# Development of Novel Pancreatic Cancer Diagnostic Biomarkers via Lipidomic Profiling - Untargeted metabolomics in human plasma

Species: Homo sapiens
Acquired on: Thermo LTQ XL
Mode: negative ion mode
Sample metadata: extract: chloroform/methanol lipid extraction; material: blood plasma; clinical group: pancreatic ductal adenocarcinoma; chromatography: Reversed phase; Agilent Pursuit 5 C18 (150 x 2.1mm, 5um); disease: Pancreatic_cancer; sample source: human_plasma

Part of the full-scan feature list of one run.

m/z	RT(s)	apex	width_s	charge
397.367	320	2.0e5	10	-
411.383	320	1.5e5	10	-
319.240	320	1.2e5	4	-
341.305	320	1.1e5	14	-
329.269	320	9.9e4	3	-
381.336	320	7.9e4	8	-
409.368	320	7.0e4	6	-
395.351	320	6.9e4	5	-
283.263	320	4.2e5	4	1
370.277	320	1.2e5	5	-
425.399	320	7.1e4	7	-
372.303	321	3.1e5	5	1
309.279	323	1.5e5	4	-
353.305	323	1.1e5	7	-
117.019	323	6.8e4	5	-
285.243	323	9.2e4	26	-
299.258	323	8.4e4	16	-
313.274	323	7.9e4	16	-
271.227	323	7.6e4	8	-
243.167	324	7.7e4	4	-
243.196	324	7.5e4	4	-
215.128	324	5.8e4	12	-
173.082	326	5.9e4	4	-
405.313	330	1.3e5	6	-
419.328	330	9.6e4	8	-
433.344	330	8.5e4	9	-
139.007	330	8.5e4	36	-
447.359	330	7.2e4	8	-
391.297	330	6.7e4	7	-
165.019	330	5.6e4	33	-
461.375	330	5.2e4	7	-
377.281	330	4.1e4	3	-
885.545	331	1.2e5	9	1
173.093	331	4.0e4	10	-
91.004	336	6.8e4	10	-
243.195	338	3.7e4	4	-
461.375	340	3.1e4	6	-
91.004	344	3.3e4	5	-
229.151	346	4.5e4	15	-
355.320	347	4.8e4	7	-
243.195	347	4.7e4	4	-
229.144	347	4.4e4	5	-
187.102	348	8.4e4	56	-
173.118	348	7.6e4	5	-
229.175	348	5.4e4	5	-
201.121	348	4.9e4	19	-
215.136	348	4.7e4	32	-
381.336	349	6.0e4	5	-
173.082	350	4.8e4	20	-
201.112	353	4.6e4	14	-
229.144	354	4.6e4	10	-
117.019	355	3.4e4	20	-
145.050	355	3.3e4	9	-
180.973	356	5.2e4	38	-
719.583	356	5.1e4	4	-
271.214	356	4.6e4	4	-
102.957	360	4.2e4	31	-
229.172	362	6.8e4	5	-
201.142	362	5.7e4	14	-
425.398	362	3.3e4	27	-
719.531	364	6.5e4	5	-
643.552	365	6.8e4	5	-
293.175	365	3.8e4	44	-
369.336	365	3.0e4	5	-
745.547	371	9.3e4	7	1
201.113	372	3.3e4	25	-
201.145	373	6.8e4	15	-
229.176	374	7.7e4	14	-
271.227	374	5.4e4	36	-
327.289	374	3.9e4	47	-
341.305	374	3.5e4	38	-
201.149	374	7.4e4	14	-
313.274	374	4.1e4	44	-
102.957	377	3.1e4	16	-
243.191	382	6.3e4	38	-
425.399	384	2.8e4	5	-
215.160	385	5.6e4	38	-
257.211	388	6.3e4	14	-
187.097	388	5.3e4	17	-
212.978	388	2.7e4	58	-
383.351	388	3.6e4	6	-
173.118	390	1.3e5	38	-
187.133	390	8.4e4	56	-
159.102	390	5.0e4	42	-
145.087	390	4.9e4	42	-
138.019	390	3.5e4	26	-
824.541	393	7.2e4	8	1
131.071	397	2.8e4	13	-
168.989	399	2.1e4	52	-
747.562	404	2.5e5	9	1
91.004	405	2.1e4	31	-
737.533	405	1.4e4	7	-
850.557	411	5.7e4	8	1
773.577	414	2.5e4	6	-
187.133	415	2.6e4	12	-
313.274	415	1.3e4	14	-
776.541	415	2.9e4	6	-
582.508	419	2.3e4	6	-
826.556	419	9.6e4	8	1
250.144	422	1.3e5	36	1
852.572	425	1.5e4	7	-
803.560	427	7.1e4	10	-
802.556	429	1.5e5	10	-
804.563	429	1.9e4	7	-
115.907	429	9.6e3	5	-
187.129	435	4.6e4	7	-
131.071	435	2.0e4	8	-
138.019	436	2.7e4	10	-
215.164	437	3.0e4	12	-
229.180	438	3.6e4	10	-
257.211	438	2.9e4	12	-
293.175	438	1.9e4	8	-
243.191	438	3.1e4	8	-
852.572	442	1.6e4	3	-
828.572	443	4.9e4	19	-
722.509	445	9.7e4	6	1
829.576	446	2.4e4	11	-
409.403	448	5.1e4	10	-
395.388	448	5.4e4	10	-
423.419	448	4.8e4	10	-
437.434	448	3.6e4	10	-
313.274	448	3.4e4	14	-
451.450	448	2.6e4	7	-
355.320	448	2.5e4	14	-
369.336	448	2.2e4	9	-
748.525	449	9.5e4	7	1
112.985	450	7.5e5	7	-
381.372	450	5.9e4	10	-
327.289	450	3.2e4	14	-
299.258	451	3.9e4	15	-
285.242	451	3.5e4	17	-
341.305	451	3.3e4	14	-
243.159	451	2.7e4	5	-
271.227	451	3.1e4	19	-
243.190	454	3.6e4	9	-
293.175	454	2.2e4	8	-
187.129	454	4.5e4	13	-
257.211	454	3.6e4	8	-
187.097	454	3.0e4	28	-
168.989	454	2.2e4	69	-
201.149	456	4.2e4	18	-
138.019	456	3.0e4	10	-
131.071	456	1.9e4	11	-
775.593	460	8.9e4	7	1
778.556	464	1.5e4	5	-
878.587	465	1.8e4	7	-
115.892	466	8.7e3	6	-
804.573	470	1.3e5	10	1
854.588	478	5.4e4	11	1
327.289	484	1.6e4	7	-
832.593	488	1.2e4	4	-
830.588	491	8.4e4	13	1
250.144	492	1.3e5	70	1
243.191	500	4.6e4	15	-
215.160	501	4.1e4	10	-
293.175	502	2.5e4	50	-
327.289	502	2.4e4	50	-
180.972	502	2.4e4	7	-
341.305	502	2.1e4	9	-
251.147	509	1.6e4	8	-
856.603	510	4.9e4	12	1
138.019	517	3.1e4	133	-
131.071	517	2.8e4	53	-
201.149	523	6.6e4	49	-
159.102	523	5.1e4	52	-
243.196	523	4.9e4	27	-
215.164	523	4.8e4	20	-
173.118	525	1.3e5	51	-
187.133	525	7.5e4	51	-
248.959	525	1.9e4	6	-
341.305	525	1.9e4	4	-
145.087	528	5.1e4	53	-
803.625	534	3.4e4	9	-
829.640	535	1.7e4	17	-
215.164	537	3.6e4	25	-
243.191	539	3.5e4	11	-
239.066	541	1.6e4	14	-
168.989	542	1.9e4	26	-
832.602	546	3.2e4	13	1
855.655	550	2.8e4	13	1
638.570	555	2.2e4	6	-
215.160	559	4.8e4	16	-
341.305	560	2.2e4	7	-
187.133	561	7.7e4	69	-
174.956	569	2.3e4	7	-
157.011	569	2.2e4	8	-
215.164	575	4.6e4	3	-
229.180	579	6.5e4	70	-
201.113	579	2.1e4	5	-
341.305	579	1.9e4	11	-
201.113	586	2.3e4	14	-
243.160	589	2.6e4	38	-
215.129	590	2.1e4	11	-
243.191	597	5.1e4	65	-
313.274	597	2.8e4	70	-
215.160	599	4.6e4	24	-
112.985	601	3.5e5	66	-
139.007	601	3.0e4	51	-
180.973	604	7.0e4	60	-
248.960	604	5.7e4	56	-
